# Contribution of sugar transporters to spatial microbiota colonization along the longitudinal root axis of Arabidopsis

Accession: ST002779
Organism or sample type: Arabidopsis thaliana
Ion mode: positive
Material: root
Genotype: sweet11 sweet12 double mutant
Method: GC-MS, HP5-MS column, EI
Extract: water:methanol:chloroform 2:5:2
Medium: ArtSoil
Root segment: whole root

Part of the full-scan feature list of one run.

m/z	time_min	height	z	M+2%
335.1	10.93	3.9e4	1	15
307.1	10.93	3.2e4	1	12
265.1	10.93	2.9e4	1	14
101.0	10.93	2.8e4	1	17
217.1	10.93	2.7e4	1	16
263.1	10.93	2.3e4	1	-
171.0	10.93	2.0e4	1	19
131.0	10.93	1.8e4	-	-
73.1	11.03	4.6e4	1	-
117.1	11.03	2.8e4	1	8
116.0	11.03	1.5e4	-	-
73.1	11.11	8.4e4	1	-
83.1	11.11	7.4e4	1	3
155.1	11.11	7.4e4	1	5
97.1	11.11	6.7e4	1	8
75.0	11.11	5.9e4	-	-
69.0	11.11	3.3e4	-	-
117.0	11.11	2.9e4	1	9
127.1	11.11	1.6e4	1	-
159.1	11.11	1.4e5	1	5
216.1	11.11	5.0e4	1	7
245.1	11.11	4.3e4	1	7
215.1	11.11	4.1e4	-	-
143.0	11.11	4.1e4	1	25
139.1	11.11	2.7e4	1	27
231.1	11.11	2.0e4	1	7
125.1	11.11	1.9e4	-	-
111.1	11.11	1.8e4	1	-
213.1	11.11	1.8e4	-	-
232.1	11.25	2.4e5	1	9
218.1	11.25	4.5e4	1	10
100.0	11.25	3.2e4	-	-
188.1	11.25	1.9e4	1	16
202.0	11.25	1.8e4	1	30
74.1	11.25	1.5e4	-	-
156.1	11.27	5.0e5	1	5
73.1	11.27	1.5e5	-	-
147.0	11.27	1.1e5	1	9
230.1	11.27	4.1e4	1	-
258.1	11.27	5.5e4	1	11
84.0	11.28	2.3e4	-	-
174.1	11.33	1.9e5	1	8
304.2	11.33	5.8e4	1	16
73.1	11.39	5.2e4	-	-
117.0	11.39	2.6e4	1	8
173.1	11.39	5.4e4	1	7
155.1	11.39	4.0e4	-	-
97.1	11.39	3.8e4	1	21
229.1	11.39	1.9e4	1	-
159.1	11.39	1.8e4	1	7
245.1	11.39	1.8e4	1	8
231.1	11.39	1.7e4	1	7
83.1	11.39	1.5e4	-	-
213.1	11.39	1.5e4	1	-
157.0	11.39	1.5e4	1	-
314.1	11.40	1.6e4	1	15
263.2	11.46	6.0e4	1	6
239.0	11.51	1.7e4	1	10
221.1	11.62	3.3e4	1	13
217.1	11.69	3.8e4	1	10
383.2	11.79	2.2e4	1	11
363.1	11.79	2.0e4	1	7
148.1	11.80	2.0e5	1	1
174.1	11.80	9.5e4	1	5
133.1	11.80	1.6e4	-	-
342.1	12.04	3.5e4	1	16
239.0	12.04	2.4e4	1	11
246.1	12.18	2.3e5	1	9
73.1	12.18	7.3e4	1	-
128.1	12.18	4.5e4	-	-
156.1	12.18	3.9e4	1	13
230.1	12.18	2.3e4	1	13
348.2	12.18	1.7e4	1	18
257.2	12.39	1.7e4	1	8
117.0	12.39	1.6e4	1	10
355.1	12.50	2.2e5	1	23
73.1	12.50	1.1e5	1	-
221.1	12.50	8.1e4	1	14
281.0	12.50	6.5e4	1	19
401.0	12.50	5.5e4	1	27
415.1	12.50	2.2e4	1	29
267.0	12.50	1.8e4	1	22
327.0	12.50	1.6e4	1	22
207.0	12.50	1.5e4	1	15
73.1	12.67	5.7e4	-	-
116.1	12.67	3.7e4	-	-
231.1	12.67	3.4e4	-	-
132.1	12.67	2.1e4	-	-
141.1	12.67	2.1e4	-	-
188.1	12.67	1.8e4	-	-
217.1	12.82	2.5e4	1	11
103.0	12.82	2.3e4	1	10
307.1	12.82	1.8e4	1	11
173.1	12.86	4.0e4	1	7
156.1	12.86	2.7e4	-	-
155.1	12.86	2.0e4	-	-
268.0	12.90	2.0e4	1	10
277.2	12.92	4.1e4	1	6
292.2	12.92	1.9e4	1	8
97.1	12.96	2.1e4	1	22
